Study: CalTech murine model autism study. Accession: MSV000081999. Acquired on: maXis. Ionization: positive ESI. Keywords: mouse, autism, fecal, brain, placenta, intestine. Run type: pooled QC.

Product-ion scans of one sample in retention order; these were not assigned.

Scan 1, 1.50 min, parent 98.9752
MZ: 80.992, 84.064, 98.976
Height: 6, 7, 100

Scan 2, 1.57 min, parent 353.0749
MZ: 94.976, 95.022, 97.028, 98.032, 103.933, 107.052, 112.051, 113.035, 113.057, 122.027, 127.014, 177.034, 191.006, 208.018, 223.038, 224.084, 225.034, 227.069, 241.048, 279.046, 351.142, 351.191, 353.074
Height: 2, 3, 98, 6, 2, 2, 100, 6, 5, 2, 3, 6, 3, 2, 6, 3, 3, 14, 4, 5, 3, 2, 11

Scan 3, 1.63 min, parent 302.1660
MZ: 85.026, 114.048, 116.070, 118.921, 126.021, 130.085, 131.047, 132.105, 134.019, 139.037, 145.017, 169.039, 170.974, 171.111, 172.073, 176.089, 183.110, 185.053, 189.090, 201.122, 212.038, 215.141, 218.019, 226.060, 229.025, 230.125, 230.959, 244.072, 248.098, 261.966, 266.984, 269.041, 269.993, 283.116, 285.094, 300.088
Height: 32, 47, 55, 34, 40, 100, 39, 35, 59, 35, 35, 34, 34, 39, 71, 69, 67, 36, 57, 90, 45, 34, 36, 44, 40, 36, 45, 35, 42, 34, 34, 44, 39, 61, 64, 40

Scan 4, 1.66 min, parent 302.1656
MZ: 81.095, 85.027, 86.094, 95.049, 97.023, 99.093, 127.038, 130.086, 131.998, 134.066, 136.064, 141.054, 144.104, 145.058, 153.034, 157.050, 158.079, 169.094, 176.097, 178.070, 181.057, 189.086, 190.091, 200.110, 201.104, 214.936, 215.139, 216.123, 225.065, 229.110, 234.157, 237.023, 282.026, 283.070, 284.136, 302.162
Height: 17, 28, 23, 11, 10, 12, 44, 13, 11, 11, 17, 11, 20, 11, 11, 13, 24, 11, 14, 16, 14, 39, 19, 13, 13, 11, 10, 12, 11, 11, 13, 13, 11, 14, 13, 100

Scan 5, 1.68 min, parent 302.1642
MZ: 81.069, 84.046, 86.095, 98.097, 111.076, 113.058, 130.046, 130.084, 132.095, 136.932, 139.038, 140.074, 144.999, 157.096, 159.064, 167.095, 172.070, 176.097, 183.029, 186.111, 189.088, 189.126, 200.997, 212.024, 215.131, 226.158, 227.134, 247.109, 268.031, 278.348, 284.087, 285.171, 286.132, 295.027, 300.125, 302.162
Height: 9, 12, 9, 10, 9, 8, 9, 8, 8, 9, 15, 8, 10, 15, 10, 8, 19, 8, 13, 13, 12, 9, 14, 12, 16, 10, 15, 15, 10, 14, 17, 14, 10, 14, 14, 100

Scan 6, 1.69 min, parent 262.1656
MZ: 85.027, 86.005, 86.095, 96.043, 96.929, 98.975, 116.985, 126.056, 132.099, 142.032, 153.994, 156.978, 158.972, 159.005, 172.044, 175.077, 177.165, 183.987, 189.027, 197.080, 197.131, 202.111, 203.089, 214.026, 216.124, 217.040, 218.095, 220.057, 225.138, 228.107, 238.029, 240.124, 243.136, 251.020, 256.972, 262.163
Height: 8, 6, 13, 6, 7, 6, 7, 8, 9, 14, 7, 12, 9, 6, 8, 6, 7, 8, 7, 6, 10, 6, 7, 6, 7, 9, 20, 8, 6, 6, 8, 6, 67, 9, 7, 100

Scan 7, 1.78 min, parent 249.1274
MZ: 84.042, 96.046, 98.973, 104.055, 106.025, 112.046, 126.053, 128.987, 129.994, 130.047, 134.103, 141.007, 144.064, 150.058, 155.078, 160.068, 161.009, 161.095, 165.006, 170.067, 172.063, 183.152, 185.021, 186.080, 187.107, 189.006, 192.985, 201.922, 204.089, 206.981, 207.014, 207.053, 207.093, 209.026, 224.985, 249.126
Height: 18, 10, 18, 9, 10, 21, 17, 19, 10, 13, 12, 9, 26, 36, 11, 10, 24, 11, 9, 10, 10, 10, 11, 30, 12, 50, 10, 14, 53, 21, 100, 10, 9, 19, 12, 86

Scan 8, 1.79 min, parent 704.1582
MZ: 97.026, 112.049, 136.063, 152.053, 173.069, 176.209, 188.117, 223.036, 239.163, 247.140, 249.978, 252.079, 350.910, 352.048, 352.097, 353.074, 354.122, 355.183, 374.071, 375.061, 379.033, 399.971, 403.423, 437.055, 438.007, 447.978, 457.070, 467.517, 474.543, 525.808, 527.637, 548.994, 574.018, 580.905, 606.561, 657.023
Height: 21, 64, 7, 8, 11, 8, 7, 10, 8, 14, 8, 8, 8, 9, 100, 64, 11, 8, 14, 17, 7, 9, 9, 8, 7, 8, 7, 10, 8, 10, 7, 8, 11, 8, 10, 10

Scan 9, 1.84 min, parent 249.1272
MZ: 84.080, 98.976, 99.980, 100.987, 104.052, 116.068, 116.985, 120.013, 121.085, 123.058, 127.090, 128.985, 130.049, 141.016, 142.951, 150.035, 150.058, 155.987, 164.986, 170.062, 178.989, 185.093, 186.009, 189.009, 189.070, 195.033, 195.080, 207.017, 207.110, 210.933, 225.026, 230.126, 236.950, 242.969, 244.968, 249.128
Height: 10, 39, 12, 8, 21, 10, 16, 12, 11, 10, 16, 11, 16, 15, 9, 9, 37, 9, 12, 12, 11, 10, 9, 28, 12, 16, 15, 54, 13, 13, 21, 11, 15, 9, 9, 100

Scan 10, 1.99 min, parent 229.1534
MZ: 85.029, 86.032, 86.095, 98.965, 102.052, 127.031, 137.060, 144.102, 150.058, 157.095, 163.970, 165.909, 168.065, 171.069, 173.083, 177.095, 178.091, 179.117, 182.081, 183.004, 189.005, 196.127, 205.043, 206.976, 207.017, 218.031, 220.121, 229.153
Height: 100, 9, 13, 6, 9, 5, 7, 7, 8, 6, 9, 6, 6, 11, 28, 7, 8, 7, 6, 8, 5, 11, 6, 9, 7, 8, 7, 16

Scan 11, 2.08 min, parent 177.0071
MZ: 84.047, 98.061, 98.976, 100.976, 114.091, 116.988, 118.899, 122.026, 130.087, 132.961, 135.993, 142.953, 149.013, 150.059, 154.041, 157.976, 158.997, 159.043, 159.080, 159.995, 160.999, 171.021, 172.115, 177.007
Height: 9, 9, 65, 7, 13, 44, 5, 11, 19, 18, 14, 9, 9, 11, 13, 28, 100, 14, 11, 11, 10, 9, 5, 63

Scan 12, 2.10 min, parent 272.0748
MZ: 84.044, 85.013, 85.064, 86.095, 113.061, 123.054, 142.946, 147.028, 153.064, 159.074, 164.033, 165.058, 186.146, 190.052, 190.092, 191.050, 204.002, 207.919, 211.017, 211.070, 215.093, 227.048, 235.056, 236.058, 238.083, 241.074, 242.070, 247.151, 249.074, 250.058, 257.070, 258.052, 258.086, 267.024, 270.132, 272.076
Height: 37, 12, 20, 14, 12, 12, 14, 11, 12, 17, 13, 12, 15, 11, 14, 11, 13, 11, 22, 14, 46, 14, 72, 20, 13, 21, 24, 15, 49, 14, 12, 23, 14, 11, 11, 100

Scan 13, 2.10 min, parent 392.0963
MZ: 85.979, 97.029, 117.057, 120.078, 135.031, 136.028, 152.057, 153.054, 162.058, 167.080, 173.086, 222.109, 231.102, 233.054, 237.019, 248.051, 270.094, 276.990, 281.005, 356.192, 392.097
Height: 2, 13, 2, 3, 7, 2, 100, 5, 3, 2, 3, 3, 2, 2, 2, 3, 2, 2, 2, 2, 11

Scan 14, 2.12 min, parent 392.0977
MZ: 97.029, 98.031, 127.035, 129.105, 130.053, 135.030, 145.097, 147.075, 148.058, 152.057, 153.036, 153.059, 168.981, 170.013, 184.081, 200.992, 205.116, 219.128, 220.069, 231.037, 232.061, 241.127, 242.122, 244.104, 245.109, 259.046, 279.155, 290.042, 296.101, 299.972, 331.090, 335.107, 345.032, 350.067, 390.187, 392.092
Height: 11, 2, 4, 2, 2, 11, 5, 3, 3, 100, 5, 5, 3, 2, 3, 3, 3, 3, 3, 2, 3, 2, 3, 3, 4, 3, 3, 3, 3, 3, 3, 3, 3, 3, 3, 16

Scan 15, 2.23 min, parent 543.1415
MZ: 130.060, 145.065, 146.026, 156.071, 162.022, 174.077, 177.030, 189.057, 190.052, 190.942, 205.042, 231.048, 236.059, 238.073, 258.066, 260.993, 284.055, 295.003, 297.013, 310.188, 328.112, 385.179, 403.066, 409.037, 410.038, 414.098, 415.109, 416.103, 422.194, 427.043, 468.118, 480.114, 481.056, 482.065, 540.188, 543.149
Height: 10, 19, 14, 9, 13, 11, 45, 10, 17, 10, 10, 42, 30, 19, 12, 10, 9, 13, 12, 10, 12, 10, 9, 35, 9, 54, 27, 14, 9, 12, 31, 13, 44, 9, 13, 100

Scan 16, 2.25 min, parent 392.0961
MZ: 97.029, 113.034, 120.068, 135.034, 136.061, 150.022, 151.058, 152.057, 153.061, 168.957, 173.954, 185.054, 204.853, 211.039, 228.064, 234.087, 243.118, 250.039, 258.998, 272.047, 274.988, 281.005, 290.029, 295.082, 298.039, 308.038, 309.073, 319.111, 329.059, 333.007, 335.071, 337.921, 345.992, 385.682, 390.192, 392.096
Height: 10, 3, 4, 6, 5, 3, 3, 100, 4, 3, 2, 2, 2, 3, 3, 4, 4, 3, 2, 4, 3, 3, 3, 4, 2, 2, 3, 4, 3, 4, 3, 4, 2, 4, 5, 14

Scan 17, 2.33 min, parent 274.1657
MZ: 85.022, 86.093, 113.059, 123.086, 132.960, 134.060, 155.975, 157.119, 171.999, 173.020, 173.989, 174.988, 177.033, 185.130, 186.128, 189.003, 191.022, 200.059, 214.988, 217.005, 221.031, 221.112, 225.026, 229.003, 230.102, 233.010, 235.051, 239.057, 243.973, 244.124, 247.029, 253.043, 258.060, 259.023, 264.130, 274.167
Height: 5, 6, 5, 5, 9, 5, 7, 5, 5, 7, 16, 6, 8, 10, 7, 8, 5, 5, 5, 6, 9, 6, 11, 7, 5, 7, 5, 6, 5, 6, 6, 6, 7, 5, 6, 100

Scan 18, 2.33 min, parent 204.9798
MZ: 84.962, 96.024, 98.978, 102.964, 110.072, 112.020, 113.980, 116.986, 120.006, 126.161, 129.102, 132.956, 140.018, 142.037, 144.983, 149.035, 150.968, 154.055, 158.018, 158.036, 158.079, 158.976, 162.017, 163.010, 164.986, 174.022, 176.986, 177.064, 181.034, 185.054, 186.022, 186.083, 188.021, 188.075, 196.975, 204.982
Height: 18, 8, 35, 10, 14, 11, 12, 8, 11, 10, 10, 18, 11, 8, 14, 9, 21, 12, 8, 15, 8, 53, 10, 15, 16, 40, 100, 10, 12, 8, 12, 12, 15, 10, 8, 11

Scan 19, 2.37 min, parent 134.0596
MZ: 100.944, 105.022, 105.030, 116.104, 116.931, 121.039, 134.059
Height: 15, 5, 6, 5, 7, 15, 100

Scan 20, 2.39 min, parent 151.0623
MZ: 110.038, 117.073, 125.026, 128.982, 129.000, 132.960, 134.097, 134.959, 135.034, 135.062, 148.047, 151.061
Height: 16, 10, 9, 10, 11, 13, 10, 5, 8, 14, 13, 100

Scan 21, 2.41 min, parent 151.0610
MZ: 98.977, 102.966, 104.049, 108.079, 119.020, 124.051, 128.024, 132.956, 134.053, 135.042, 142.964, 151.062
Height: 9, 8, 7, 7, 12, 7, 15, 9, 10, 8, 6, 100

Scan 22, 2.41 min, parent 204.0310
MZ: 92.010, 98.975, 100.037, 102.970, 114.036, 116.986, 121.966, 125.990, 132.012, 140.017, 142.952, 144.988, 145.044, 146.028, 146.054, 150.970, 156.977, 158.027, 158.974, 158.996, 161.029, 174.002, 174.022, 175.033, 175.997, 176.988, 177.010, 181.003, 186.023, 187.116, 188.039, 192.072, 193.043, 195.021, 197.042, 204.031
Height: 9, 31, 15, 7, 17, 9, 6, 6, 11, 5, 11, 6, 6, 6, 6, 10, 12, 22, 30, 26, 7, 7, 23, 9, 6, 38, 7, 7, 19, 8, 6, 7, 5, 7, 6, 100

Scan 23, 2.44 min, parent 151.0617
MZ: 99.006, 128.021, 132.963, 135.033, 135.107, 146.989, 147.821, 147.953, 147.975, 151.062
Height: 7, 14, 19, 17, 17, 6, 7, 5, 4, 100

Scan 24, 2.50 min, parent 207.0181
MZ: 86.007, 86.988, 98.980, 99.978, 100.033, 101.028, 116.984, 128.985, 129.064, 132.007, 134.061, 134.960, 135.002, 142.030, 144.031, 146.028, 147.015, 147.034, 159.996, 160.038, 160.975, 161.031, 163.964, 163.990, 164.019, 176.031, 176.990, 177.985, 182.039, 188.037, 188.104, 189.010, 192.062, 207.018
Height: 18, 34, 28, 23, 37, 18, 21, 15, 24, 39, 16, 17, 27, 100, 20, 35, 20, 12, 20, 23, 17, 26, 22, 20, 17, 25, 18, 17, 24, 19, 14, 20, 10, 86

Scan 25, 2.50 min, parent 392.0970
MZ: 97.028, 129.069, 129.101, 135.028, 144.008, 145.059, 146.010, 152.056, 152.105, 153.057, 162.055, 172.043, 190.943, 215.045, 215.992, 218.990, 228.070, 234.130, 241.995, 243.123, 265.087, 267.075, 272.079, 272.897, 276.084, 298.065, 300.046, 300.682, 300.957, 302.039, 304.074, 308.966, 312.038, 338.660, 369.162, 392.096
Height: 11, 3, 4, 5, 3, 3, 5, 100, 4, 13, 4, 3, 3, 3, 3, 3, 4, 3, 3, 3, 12, 3, 3, 3, 4, 4, 3, 4, 5, 3, 3, 3, 3, 3, 3, 5

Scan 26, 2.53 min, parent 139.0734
MZ: 79.054, 96.999, 97.993, 98.971, 116.988, 120.051, 120.995, 134.998, 139.073
Height: 29, 37, 20, 71, 51, 19, 100, 13, 38

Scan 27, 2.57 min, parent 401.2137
MZ: 97.073, 116.068, 118.066, 127.088, 130.049, 132.010, 136.064, 137.045, 141.002, 152.083, 160.009, 197.093, 205.031, 206.019, 213.127, 214.127, 219.128, 236.137, 242.100, 251.107, 255.146, 256.816, 263.011, 267.042, 268.165, 269.978, 274.141, 282.072, 286.156, 287.160, 304.163, 333.240, 352.846, 381.190, 399.203, 401.214
Height: 5, 6, 5, 8, 5, 5, 4, 4, 4, 9, 5, 4, 4, 4, 18, 12, 7, 4, 5, 8, 6, 6, 5, 7, 4, 5, 7, 4, 7, 8, 10, 5, 6, 5, 11, 100

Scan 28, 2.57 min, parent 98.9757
MZ: 98.975
Height: 100

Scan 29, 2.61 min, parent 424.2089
MZ: 132.079, 146.060, 159.093, 160.099, 170.060, 184.097, 188.071, 189.074, 202.106, 205.098, 206.101, 219.855, 220.118, 221.122, 333.073
Height: 3, 18, 2, 3, 4, 5, 45, 5, 8, 35, 6, 2, 100, 7, 2

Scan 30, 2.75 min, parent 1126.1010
MZ: 146.060, 159.091, 188.070, 189.075, 205.097, 206.100, 409.188, 677.980, 922.013, 923.014
Height: 5, 3, 51, 9, 100, 14, 3, 2, 43, 7
